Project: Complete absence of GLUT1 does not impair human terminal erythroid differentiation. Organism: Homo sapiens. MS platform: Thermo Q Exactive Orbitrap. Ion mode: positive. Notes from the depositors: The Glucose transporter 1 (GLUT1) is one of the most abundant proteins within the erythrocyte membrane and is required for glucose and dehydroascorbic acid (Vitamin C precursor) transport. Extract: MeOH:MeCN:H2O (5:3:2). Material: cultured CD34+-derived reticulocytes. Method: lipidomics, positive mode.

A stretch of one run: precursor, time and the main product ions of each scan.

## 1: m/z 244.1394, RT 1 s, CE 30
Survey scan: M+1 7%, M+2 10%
{92.1025, 57} {101.0087, 234} {101.9505, 61} {119.0191, 999} {120.0508, 41} {124.0244, 73} {137.0295, 262} {142.0349, 594} {160.0452, 102} {161.0296, 94} {161.0420, 50} {161.0660, 671} {179.0401, 62} {179.0765, 371}

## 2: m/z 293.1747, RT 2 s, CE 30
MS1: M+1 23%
{146.0553, 118} {237.1122, 392} {278.2832, 126} {280.2408, 127} {293.1738, 999}

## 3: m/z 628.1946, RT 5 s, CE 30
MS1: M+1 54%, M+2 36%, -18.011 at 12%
{90.9158, 954} {92.1012, 966} {109.9124, 999} {445.7980, 995}

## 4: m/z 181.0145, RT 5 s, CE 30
{58.9835, 20} {98.9758, 999} {116.9729, 212} {116.9861, 674} {121.1009, 41} {123.0805, 65} {134.9965, 269} {139.9875, 89} {140.0017, 34} {140.1044, 49} {140.9907, 65} {153.0065, 39} {158.0120, 71} {168.9058, 24}

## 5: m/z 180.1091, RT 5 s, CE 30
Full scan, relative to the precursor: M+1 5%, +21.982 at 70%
{52.0757, 89} {59.0612, 999}

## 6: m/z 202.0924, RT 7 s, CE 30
{59.0226, 323} {102.0916, 819} {119.0190, 999} {142.0349, 910} {160.0454, 667} {177.9824, 414} {178.0564, 424} {178.9817, 519} {179.0769, 389} {195.9482, 425}

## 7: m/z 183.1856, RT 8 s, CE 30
{98.9846, 755} {118.9675, 329} {127.0156, 410} {142.0350, 657} {160.0461, 463} {183.1858, 999}

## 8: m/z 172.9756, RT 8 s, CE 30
{76.0768, 455} {115.9431, 452} {146.1174, 999}

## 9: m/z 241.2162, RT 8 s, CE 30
{57.0709, 22} {71.9930, 19} {95.0862, 27} {98.9758, 999} {114.9829, 104} {116.9862, 570} {132.9932, 22} {134.9964, 239} {135.9567, 70} {140.0017, 155} {153.9671, 70} {158.0126, 302} {158.9723, 266} {173.1758, 21} {176.0230, 41} {176.9830, 555} {177.0063, 25} {177.0435, 85} {195.0541, 23} {199.9994, 21} {241.2151, 22}

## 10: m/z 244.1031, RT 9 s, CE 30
{54.9997, 67} {55.0403, 57} {69.9843, 60} {92.0657, 72} {101.0090, 223} {101.9502, 120} {119.0191, 999} {124.0240, 84} {137.0297, 178} {142.0348, 630} {160.0448, 135} {161.0656, 703} {179.0405, 89} {179.0763, 361}

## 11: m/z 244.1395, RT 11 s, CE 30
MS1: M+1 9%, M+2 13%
{63.0441, 40} {92.1031, 50} {101.0089, 248} {101.9501, 43} {103.0577, 45} {119.0191, 802} {124.0251, 47} {137.0292, 274} {142.0350, 613} {160.0456, 170} {161.0294, 55} {161.0658, 999} {179.0405, 59} {179.0761, 572} {179.9782, 62} {184.0807, 77} {209.1557, 43}

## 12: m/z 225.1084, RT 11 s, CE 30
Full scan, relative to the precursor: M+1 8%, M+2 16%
{69.9288, 22} {84.0814, 28} {92.1035, 34} {92.9119, 24} {101.0088, 193} {101.9503, 55} {119.0191, 632} {124.0243, 157} {137.0295, 212} {142.0349, 999} {160.0454, 278} {160.9872, 47} {161.0658, 425} {165.0509, 39} {179.0763, 209} {184.0816, 41} {207.1496, 31}

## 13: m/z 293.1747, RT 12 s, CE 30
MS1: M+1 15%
{52.8929, 121} {181.0486, 174} {209.1175, 152} {237.1114, 264} {293.1736, 999}

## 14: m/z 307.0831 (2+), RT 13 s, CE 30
{62.6947, 168} {67.2975, 159} {76.0399, 330} {80.0643, 178} {83.2260, 182} {84.0450, 788} {92.1036, 228} {97.0290, 258} {114.1383, 178} {119.5867, 188} {130.0498, 895} {164.9306, 485} {177.0323, 326} {178.0076, 290} {191.0403, 999} {192.0247, 383} {231.0427, 508} {288.8606, 407} {289.0055, 428} {346.2879, 192} {383.5155, 214} {456.1892, 240}

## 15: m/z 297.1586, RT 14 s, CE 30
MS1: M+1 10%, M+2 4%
{59.0612, 999} {180.9045, 17} {239.1057, 332} {239.1303, 11}

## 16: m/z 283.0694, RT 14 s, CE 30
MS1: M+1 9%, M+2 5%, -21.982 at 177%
{92.1046, 5} {164.9299, 13} {283.0695, 999}

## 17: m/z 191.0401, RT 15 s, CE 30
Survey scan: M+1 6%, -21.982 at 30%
{62.0607, 7} {62.9826, 26} {114.8931, 9} {149.0234, 6} {173.0297, 149} {191.0401, 999}

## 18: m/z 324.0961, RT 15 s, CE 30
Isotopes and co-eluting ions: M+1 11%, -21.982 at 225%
{149.9928, 11} {283.0695, 999}

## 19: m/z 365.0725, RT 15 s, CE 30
{80.9486, 45} {82.9455, 80} {92.1006, 12} {92.1055, 12} {104.9926, 68} {112.8961, 36} {114.8936, 31} {186.9119, 20} {191.0401, 133} {203.0528, 33} {283.0696, 999} {307.0447, 27}

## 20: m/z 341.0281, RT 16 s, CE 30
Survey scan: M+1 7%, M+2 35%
{80.9485, 25} {82.9456, 19} {164.9300, 47} {283.0695, 999}

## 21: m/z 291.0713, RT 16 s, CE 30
{62.9826, 43} {77.9695, 27} {92.1044, 19} {96.9222, 70} {98.9194, 44} {112.8960, 501} {114.8933, 596} {116.8911, 54} {123.9792, 20} {134.0191, 33} {147.9296, 22} {150.1282, 19} {150.9768, 150} {172.8510, 22} {180.9048, 21} {193.2383, 20} {196.8774, 35} {198.9728, 19} {210.0070, 23} {232.0742, 25} {277.8220, 23} {291.0713, 999}

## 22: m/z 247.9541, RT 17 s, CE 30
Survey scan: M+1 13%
{80.9485, 50} {82.9455, 999} {104.9926, 382} {105.9961, 364} {164.9297, 52} {189.0754, 42} {202.1055, 42}

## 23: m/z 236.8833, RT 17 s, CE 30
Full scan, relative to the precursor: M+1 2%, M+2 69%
{96.9222, 999} {164.9300, 11}

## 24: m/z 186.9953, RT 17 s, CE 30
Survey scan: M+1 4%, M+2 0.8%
{104.9926, 999}

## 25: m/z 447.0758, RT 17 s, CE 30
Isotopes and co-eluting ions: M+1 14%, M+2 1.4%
{104.9927, 11} {283.0695, 999}

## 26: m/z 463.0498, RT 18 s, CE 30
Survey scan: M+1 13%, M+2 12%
{96.9222, 33} {98.9194, 67} {112.8960, 16} {135.0028, 39} {217.0813, 10} {260.8447, 12} {262.8413, 20} {283.0695, 51} {299.0435, 999}

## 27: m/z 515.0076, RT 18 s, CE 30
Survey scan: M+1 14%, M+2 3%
{104.9926, 882} {112.8960, 134} {136.9397, 11} {186.9112, 11} {186.9952, 999} {268.9166, 23} {268.9980, 432} {283.0696, 11} {299.0431, 21}

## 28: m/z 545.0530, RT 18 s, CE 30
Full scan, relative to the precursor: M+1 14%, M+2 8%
{92.1037, 17} {96.9222, 38} {98.9195, 51} {104.9929, 13} {112.8958, 16} {134.0184, 14} {135.0026, 44} {260.8446, 13} {262.8403, 17} {262.9242, 13} {283.0698, 185} {285.0663, 17} {299.0435, 999}

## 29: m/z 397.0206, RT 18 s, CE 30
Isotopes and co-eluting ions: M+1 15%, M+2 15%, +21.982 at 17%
{59.9331, 11} {80.9483, 38} {96.9221, 12} {98.9194, 25} {112.8961, 50} {114.8932, 95} {116.8916, 14} {150.9765, 14} {163.8251, 11} {164.9306, 18} {218.8607, 19} {233.0548, 19} {244.8698, 18} {278.8145, 13} {287.9998, 13} {299.0436, 999} {304.8348, 16} {315.0172, 339} {320.8091, 24} {391.6922, 13}

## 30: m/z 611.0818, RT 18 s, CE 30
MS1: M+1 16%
{82.0867, 10} {92.1045, 25} {104.9926, 17} {112.8962, 23} {114.8937, 15} {149.9677, 12} {186.9945, 17} {283.0697, 999} {299.0432, 38} {315.0166, 21} {365.0710, 57} {435.6650, 14} {447.0744, 12} {534.9810, 16}

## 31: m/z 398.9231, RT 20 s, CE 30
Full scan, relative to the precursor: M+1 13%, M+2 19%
{78.9566, 19} {92.1012, 20} {94.9302, 22} {112.8961, 72} {120.9665, 22} {136.9401, 999} {160.9023, 19} {177.0248, 22} {180.9030, 20} {202.8851, 30} {218.8597, 161} {218.9422, 112} {220.8984, 19} {234.8341, 48} {236.8693, 75} {252.8419, 24} {283.0697, 431} {288.8588, 29} {299.0436, 59} {300.8640, 30} {301.0424, 93} {317.0146, 33}

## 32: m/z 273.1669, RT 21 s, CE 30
{50.9854, 51} {92.1027, 208} {92.9337, 56} {96.9223, 134} {114.8933, 237} {116.8912, 104} {145.0907, 63} {191.0405, 486} {191.0761, 308} {273.1670, 999}

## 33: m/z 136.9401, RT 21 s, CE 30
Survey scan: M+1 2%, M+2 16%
{62.9829, 555} {67.0549, 790} {78.9566, 562} {81.0706, 475} {95.0862, 785} {136.9401, 999}

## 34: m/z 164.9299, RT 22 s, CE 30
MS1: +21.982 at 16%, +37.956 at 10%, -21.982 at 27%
{62.9826, 222} {82.9455, 21} {101.0087, 6} {104.9928, 22} {119.0190, 14} {137.0296, 5} {142.0347, 36} {160.0450, 7} {164.9299, 999}

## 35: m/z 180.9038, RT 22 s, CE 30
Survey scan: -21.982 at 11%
{62.9825, 8} {74.9872, 5} {92.1040, 7} {94.9300, 20} {98.9193, 18} {98.9757, 58} {115.9360, 6} {116.9861, 48} {120.9663, 10} {121.1011, 7} {123.0798, 9} {134.9965, 19} {140.1046, 19} {180.9037, 999}

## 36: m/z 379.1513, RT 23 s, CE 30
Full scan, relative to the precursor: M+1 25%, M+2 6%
{92.1037, 772} {224.1458, 432} {256.9919, 433} {320.1568, 999}

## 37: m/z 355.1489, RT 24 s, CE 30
{62.9828, 139} {88.1204, 62} {92.1036, 97} {108.9493, 70} {123.9733, 65} {154.1588, 70} {162.8832, 70} {164.9299, 440} {180.9044, 127} {182.1866, 73} {191.0399, 227} {191.0767, 273} {199.0709, 108} {231.0871, 81} {234.9352, 129} {255.1333, 111} {261.0220, 229} {337.1393, 94} {355.1497, 999}

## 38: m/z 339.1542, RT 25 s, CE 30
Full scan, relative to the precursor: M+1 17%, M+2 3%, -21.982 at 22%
{62.9826, 999} {104.0639, 42} {164.9294, 49} {196.8782, 49} {292.7737, 52} {339.1537, 948}

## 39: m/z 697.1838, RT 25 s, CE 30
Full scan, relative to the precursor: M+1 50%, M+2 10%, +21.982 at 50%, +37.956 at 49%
{75.8953, 101} {77.9985, 99} {80.0164, 85} {92.0916, 106} {249.9945, 110} {250.2962, 130} {345.2502, 117} {356.9223, 122} {454.6633, 119} {535.9398, 126} {593.1704, 148} {619.1483, 207} {637.1618, 999} {681.7674, 124}

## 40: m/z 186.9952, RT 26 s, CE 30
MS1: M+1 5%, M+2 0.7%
{98.9845, 11} {104.9927, 999}

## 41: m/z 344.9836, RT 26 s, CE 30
{70.9602, 90} {92.1041, 255} {98.9194, 193} {104.9927, 999} {108.9721, 87} {180.9039, 154} {202.8857, 449} {212.8534, 108} {220.8967, 447} {250.1572, 101} {262.9807, 312}

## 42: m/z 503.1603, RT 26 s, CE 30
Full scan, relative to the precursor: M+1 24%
{62.9825, 754} {92.1033, 300} {95.0494, 99} {135.0031, 108} {144.9848, 150} {339.1549, 999} {349.9309, 125}

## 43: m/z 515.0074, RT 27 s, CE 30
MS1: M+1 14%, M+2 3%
{91.9518, 20} {92.1013, 33} {97.1362, 20} {104.9927, 862} {112.8966, 24} {186.9952, 999} {268.9984, 429}

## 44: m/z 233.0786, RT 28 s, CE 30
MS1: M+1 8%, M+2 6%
{74.0410, 129} {113.0835, 265} {130.0862, 999} {140.0404, 130} {173.0331, 372} {191.0439, 234} {233.0778, 385}

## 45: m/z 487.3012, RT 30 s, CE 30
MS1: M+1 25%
{59.0613, 999} {72.0389, 57} {336.8874, 83} {487.2982, 65}

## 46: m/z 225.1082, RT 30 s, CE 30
{56.9536, 36} {63.9156, 38} {81.0075, 41} {92.1029, 86} {101.0087, 197} {119.0191, 591} {124.0244, 139} {137.0292, 228} {142.0349, 999} {142.9481, 55} {160.0456, 239} {161.0659, 453} {164.9301, 154} {179.0763, 290} {184.0819, 44}

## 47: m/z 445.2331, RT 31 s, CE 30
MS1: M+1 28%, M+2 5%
{59.0612, 999} {92.1024, 99} {112.0637, 33} {114.9965, 33} {136.9569, 34} {381.1668, 37} {386.1844, 32}

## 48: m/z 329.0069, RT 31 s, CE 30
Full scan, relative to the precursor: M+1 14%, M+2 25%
{78.9565, 120} {92.1050, 155} {94.0673, 74} {98.9843, 76} {104.9927, 999} {105.0875, 79} {130.0876, 72} {186.9122, 237} {238.8510, 80} {247.0044, 165}

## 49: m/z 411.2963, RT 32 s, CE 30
{92.1043, 126} {104.9925, 310} {175.9546, 99} {182.7829, 107} {247.0035, 197} {352.2219, 999}

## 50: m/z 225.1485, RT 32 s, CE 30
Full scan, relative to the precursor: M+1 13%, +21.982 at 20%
{57.0707, 7} {101.0086, 18} {119.0191, 53} {124.0244, 12} {137.0293, 19} {142.0349, 110} {160.0456, 29} {161.0659, 56} {164.9303, 7} {165.0505, 8} {179.0763, 25} {210.1244, 7} {225.1483, 999}

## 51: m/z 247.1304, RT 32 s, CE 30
{56.8891, 40} {82.9454, 375} {98.9845, 57} {104.9927, 999} {164.9302, 364} {186.9115, 86} {247.1301, 172}

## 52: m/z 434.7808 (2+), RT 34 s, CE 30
{68.9567, 187} {74.0907, 176} {75.0340, 207} {79.2585, 177} {84.0812, 186} {85.7070, 203} {87.7095, 188} {88.4887, 174} {102.0920, 999} {123.1170, 528} {162.4474, 202} {202.1073, 709} {334.7285, 845} {388.8538, 210} {434.7798, 611} {456.5659, 183} {485.2856, 260} {525.1695, 191} {598.9783, 193} {606.0030, 212} {649.2025, 182} {736.1865, 207}

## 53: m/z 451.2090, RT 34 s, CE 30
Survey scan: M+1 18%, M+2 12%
{92.1033, 873} {110.1020, 890} {327.3105, 854} {352.7099, 999}

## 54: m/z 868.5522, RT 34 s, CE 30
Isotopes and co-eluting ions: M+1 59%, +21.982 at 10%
{78.0788, 458} {92.1030, 999} {199.7815, 517} {229.1875, 458} {294.9264, 469} {548.0763, 596} {687.8879, 505}

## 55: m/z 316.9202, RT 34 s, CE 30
{92.1039, 416} {102.1041, 248} {136.9398, 999} {175.8849, 240}

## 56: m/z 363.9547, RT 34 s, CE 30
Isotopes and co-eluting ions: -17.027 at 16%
{84.9817, 110} {91.1115, 122} {104.9926, 999} {148.1920, 133} {254.8264, 128} {282.7953, 176} {285.1957, 151}

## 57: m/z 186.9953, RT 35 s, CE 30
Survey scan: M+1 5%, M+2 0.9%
{98.9847, 17} {104.9926, 999}

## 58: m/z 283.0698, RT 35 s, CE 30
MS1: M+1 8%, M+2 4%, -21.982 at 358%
{92.1007, 42} {92.1055, 53} {104.9929, 56} {119.0492, 79} {223.0635, 123} {225.0424, 200} {254.7944, 43} {283.0697, 999}

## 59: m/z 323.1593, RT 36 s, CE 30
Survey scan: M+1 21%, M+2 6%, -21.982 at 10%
{72.9577, 11} {74.9484, 13} {85.9983, 12} {92.1040, 19} {104.9929, 38} {109.0288, 30} {127.0390, 35} {165.0607, 18} {207.0059, 32} {251.2779, 15} {300.1479, 13} {323.1590, 999}

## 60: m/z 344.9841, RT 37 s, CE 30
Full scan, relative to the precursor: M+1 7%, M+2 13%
{92.1019, 205} {97.8979, 80} {103.9893, 84} {104.9927, 999} {180.0647, 78} {202.8855, 114} {203.8654, 82} {262.9805, 237} {279.0935, 74} {326.8612, 87}

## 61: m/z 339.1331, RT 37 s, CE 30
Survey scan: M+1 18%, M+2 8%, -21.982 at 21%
{92.0999, 66} {92.1054, 78} {124.8975, 38} {150.8372, 36} {241.7915, 37} {339.1328, 999}

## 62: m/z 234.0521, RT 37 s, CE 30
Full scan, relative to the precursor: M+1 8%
{102.0413, 389} {131.0889, 401} {133.0040, 608} {192.0415, 999}

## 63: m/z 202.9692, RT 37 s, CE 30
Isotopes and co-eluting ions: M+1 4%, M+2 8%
{94.9896, 86} {101.0090, 167} {119.0191, 999} {120.9664, 702} {137.0293, 545} {161.0657, 158} {179.0763, 261} {196.0472, 93}
